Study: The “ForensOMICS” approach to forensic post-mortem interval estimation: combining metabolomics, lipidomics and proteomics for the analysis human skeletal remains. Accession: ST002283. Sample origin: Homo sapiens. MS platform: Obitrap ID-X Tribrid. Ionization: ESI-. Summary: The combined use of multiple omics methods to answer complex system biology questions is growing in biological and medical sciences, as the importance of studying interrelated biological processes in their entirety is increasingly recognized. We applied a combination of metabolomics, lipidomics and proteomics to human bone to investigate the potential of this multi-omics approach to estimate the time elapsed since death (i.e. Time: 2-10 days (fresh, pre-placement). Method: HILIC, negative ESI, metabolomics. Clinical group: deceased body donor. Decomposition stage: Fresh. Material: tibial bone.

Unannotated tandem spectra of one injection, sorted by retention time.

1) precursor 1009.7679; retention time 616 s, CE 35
110.8422 / 544
113.8587 / 555
123.9068 / 707
140.9306 / 616
153.0889 / 662
185.1588 / 769
302.2831 / 767
408.1547 / 906
470.9603 / 854
558.3459 / 967
668.2704 / 999
773.7590 / 903

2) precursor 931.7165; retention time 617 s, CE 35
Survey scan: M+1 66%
242.8660 / 296
526.2700 / 301
777.5500 / 974
795.5607 / 999
867.5948 / 429

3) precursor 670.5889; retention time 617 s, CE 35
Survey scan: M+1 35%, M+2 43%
79.4234 / 89
85.4675 / 96
99.6438 / 94
112.5823 / 105
124.3028 / 117
173.3997 / 329
173.4090 / 999
252.5932 / 94
277.8068 / 127
660.2296 / 113

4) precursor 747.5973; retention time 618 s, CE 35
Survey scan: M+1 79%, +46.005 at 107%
89.0261 / 451
104.0826 / 387
110.0865 / 456
155.8923 / 671
171.0381 / 692
496.1696 / 819
532.9776 / 999
543.7676 / 866

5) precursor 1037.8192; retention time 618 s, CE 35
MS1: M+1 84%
127.8984 / 585
144.0241 / 584
152.1115 / 673
380.4310 / 918
786.1047 / 979
845.6852 / 999
869.8741 / 907
965.9044 / 897

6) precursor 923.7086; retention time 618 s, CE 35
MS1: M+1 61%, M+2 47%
97.0618 / 221
98.9732 / 234
127.0358 / 298
128.8818 / 286
135.1266 / 307
141.8945 / 343
169.0918 / 347
257.2845 / 394
432.2803 / 436
444.9841 / 499
452.1697 / 501
743.6102 / 471
745.6097 / 999
877.7060 / 627

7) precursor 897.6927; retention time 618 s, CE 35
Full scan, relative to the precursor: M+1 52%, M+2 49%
117.1339 / 282
131.9586 / 220
170.2158 / 260
220.8377 / 338
250.2516 / 304
252.7756 / 325
277.9886 / 325
305.7299 / 373
356.0099 / 339
570.0892 / 358
761.4244 / 382
851.5704 / 999
866.0375 / 405

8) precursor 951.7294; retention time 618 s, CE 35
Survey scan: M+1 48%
115.8855 / 563
122.0726 / 575
125.8344 / 640
133.9016 / 605
135.1110 / 605
139.9147 / 660
145.8376 / 641
149.0457 / 692
328.9785 / 810
363.3648 / 856
562.4268 / 848
742.6959 / 825
758.1165 / 877
806.9330 / 999

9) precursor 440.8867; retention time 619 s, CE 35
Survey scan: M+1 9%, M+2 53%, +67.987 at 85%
92.8776 / 52
93.0071 / 51
97.0350 / 62
98.0869 / 56
146.9603 / 328
174.9551 / 917
175.9898 / 59
182.0467 / 55
236.0095 / 62
260.2494 / 60
304.9124 / 999

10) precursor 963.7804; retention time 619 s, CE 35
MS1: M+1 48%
123.9250 / 376
171.8749 / 327
244.7514 / 374
263.1147 / 403
283.2936 / 390
314.2990 / 473
390.9522 / 418
447.8010 / 440
453.1482 / 517
711.4913 / 446
795.5606 / 999

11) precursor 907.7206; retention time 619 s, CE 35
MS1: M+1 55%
131.9285 / 622
158.8851 / 748
171.0239 / 786
177.1285 / 835
180.9583 / 729
202.8474 / 830
235.0537 / 781
251.7377 / 773
302.2911 / 815
386.7948 / 948
541.5698 / 891
606.5507 / 879
680.4981 / 999
836.1755 / 929

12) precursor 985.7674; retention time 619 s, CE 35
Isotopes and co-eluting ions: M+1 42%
98.0493 / 404
104.9865 / 332
125.8752 / 521
133.0678 / 518
337.8681 / 739
350.8439 / 689
920.5355 / 818
939.6509 / 999

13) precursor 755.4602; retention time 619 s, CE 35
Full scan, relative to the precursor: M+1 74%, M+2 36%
99.9686 / 33
122.0437 / 32
151.0580 / 51
166.0587 / 48
180.2196 / 52
206.1986 / 57
212.0417 / 50
250.7836 / 57
363.7811 / 63
431.4055 / 60
459.3231 / 61
577.3578 / 999
619.4036 / 443
709.4547 / 959

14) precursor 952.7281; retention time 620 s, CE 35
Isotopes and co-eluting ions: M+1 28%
108.0176 / 545
141.8885 / 712
149.8615 / 678
183.1210 / 712
203.9884 / 878
357.0667 / 842
637.0688 / 999

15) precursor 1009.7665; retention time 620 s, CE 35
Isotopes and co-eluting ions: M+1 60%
99.0633 / 529
119.9202 / 579
121.9870 / 522
187.9824 / 886
235.1761 / 803
239.1968 / 867
295.8846 / 868
611.0826 / 999
624.9502 / 891
696.0975 / 917
749.5997 / 888

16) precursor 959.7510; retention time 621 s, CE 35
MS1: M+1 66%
108.0537 / 103
109.9529 / 99
123.9072 / 165
127.9238 / 142
251.0737 / 144
252.1966 / 144
281.2470 / 999
293.2113 / 482
293.8979 / 159
302.0579 / 161
331.9073 / 160
338.2922 / 138
426.1562 / 174

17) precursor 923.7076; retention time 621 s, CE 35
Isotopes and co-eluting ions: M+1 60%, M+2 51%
119.0449 / 276
157.0533 / 303
176.1998 / 360
241.8460 / 346
266.0317 / 416
286.1980 / 369
318.2585 / 388
391.0603 / 385
510.3909 / 399
610.2358 / 405
743.6056 / 661
744.6090 / 428
745.6058 / 999
877.7033 / 872

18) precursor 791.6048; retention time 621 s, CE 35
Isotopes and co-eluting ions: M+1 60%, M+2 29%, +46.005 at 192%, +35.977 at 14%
147.1689 / 56
169.1280 / 64
276.7732 / 61
283.3086 / 55
346.7113 / 56
454.3013 / 58
604.4567 / 57
627.5182 / 359
655.5497 / 999
669.3618 / 57
688.9808 / 60
699.5577 / 69
745.4009 / 140
745.5989 / 531

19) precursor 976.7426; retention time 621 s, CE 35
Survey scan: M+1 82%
117.8618 / 562
134.9960 / 615
181.7927 / 819
204.7621 / 727
208.8240 / 727
242.7285 / 719
243.8059 / 796
254.0433 / 703
342.1516 / 893
430.1719 / 999
681.5962 / 876
681.6785 / 898
798.4774 / 801
875.3669 / 887

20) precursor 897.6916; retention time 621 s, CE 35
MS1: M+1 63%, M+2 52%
114.1165 / 185
123.9687 / 229
129.8818 / 205
132.9179 / 226
167.1330 / 277
170.0993 / 225
202.1052 / 306
255.2320 / 296
299.7670 / 270
427.3486 / 297
474.6936 / 279
772.7807 / 312
804.6049 / 334
851.5755 / 999

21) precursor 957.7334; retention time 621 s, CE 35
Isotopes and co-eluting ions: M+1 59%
160.0630 / 124
194.1719 / 126
198.8689 / 119
225.2097 / 155
250.2214 / 164
360.7637 / 150
471.5062 / 154
614.8401 / 139
699.2805 / 178
779.5408 / 376
821.5820 / 270
911.6458 / 999

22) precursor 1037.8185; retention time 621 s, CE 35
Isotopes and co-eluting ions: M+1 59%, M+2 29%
132.0977 / 580
140.8430 / 615
157.9568 / 639
175.9258 / 770
328.2051 / 859
380.3098 / 906
410.7789 / 823
639.1442 / 806
718.7844 / 855
727.4476 / 903
767.8981 / 999
802.0900 / 946
805.7830 / 896
879.0718 / 867

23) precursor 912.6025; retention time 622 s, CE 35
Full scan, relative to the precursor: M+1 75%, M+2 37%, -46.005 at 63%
163.1740 / 36
187.0917 / 37
250.0668 / 37
271.9922 / 37
283.1276 / 37
286.9261 / 39
300.7731 / 39
498.6778 / 41
759.5266 / 55
776.5478 / 270
866.5963 / 999

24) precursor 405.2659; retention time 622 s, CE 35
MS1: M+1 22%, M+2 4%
124.0393 / 43
190.0227 / 39
300.7390 / 36
314.2574 / 61
331.2657 / 94
332.2685 / 999
360.2637 / 89

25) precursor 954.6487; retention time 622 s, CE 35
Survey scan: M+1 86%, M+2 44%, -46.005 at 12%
131.8872 / 38
173.0325 / 34
184.9090 / 43
209.9188 / 38
306.2368 / 42
348.9891 / 42
422.8148 / 57
777.5435 / 365
796.8239 / 50
819.5802 / 205
909.6462 / 999

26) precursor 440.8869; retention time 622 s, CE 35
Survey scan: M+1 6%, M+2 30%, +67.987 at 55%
119.1500 / 40
138.0838 / 53
140.8339 / 52
146.9603 / 274
174.9550 / 999
186.9110 / 46
230.7935 / 55
241.7598 / 47
255.0410 / 52
277.1611 / 46
290.7514 / 58
304.9122 / 819

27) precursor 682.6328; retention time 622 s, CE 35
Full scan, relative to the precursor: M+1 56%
112.9848 / 115
123.8975 / 59
208.9458 / 64
360.9408 / 52
392.2751 / 55
411.7695 / 56
505.3189 / 285
506.3202 / 999
636.4799 / 55
638.4172 / 427
638.6339 / 62

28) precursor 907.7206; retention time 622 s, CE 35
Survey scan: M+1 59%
94.0783 / 420
98.8693 / 369
107.0167 / 362
118.9797 / 397
127.0191 / 590
134.9594 / 557
477.8811 / 722
752.9250 / 916
756.7483 / 731
862.6309 / 999

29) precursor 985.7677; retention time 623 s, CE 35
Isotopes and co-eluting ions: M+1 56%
114.8614 / 561
118.8974 / 570
143.0870 / 634
202.8565 / 671
236.1496 / 751
249.1665 / 759
249.9326 / 731
341.2879 / 717
344.9379 / 866
524.3909 / 810
648.3617 / 783
676.0794 / 999
799.6053 / 821
976.9376 / 831

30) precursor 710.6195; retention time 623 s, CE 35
88.8767 / 959
89.0338 / 814
225.7482 / 999
306.1798 / 858
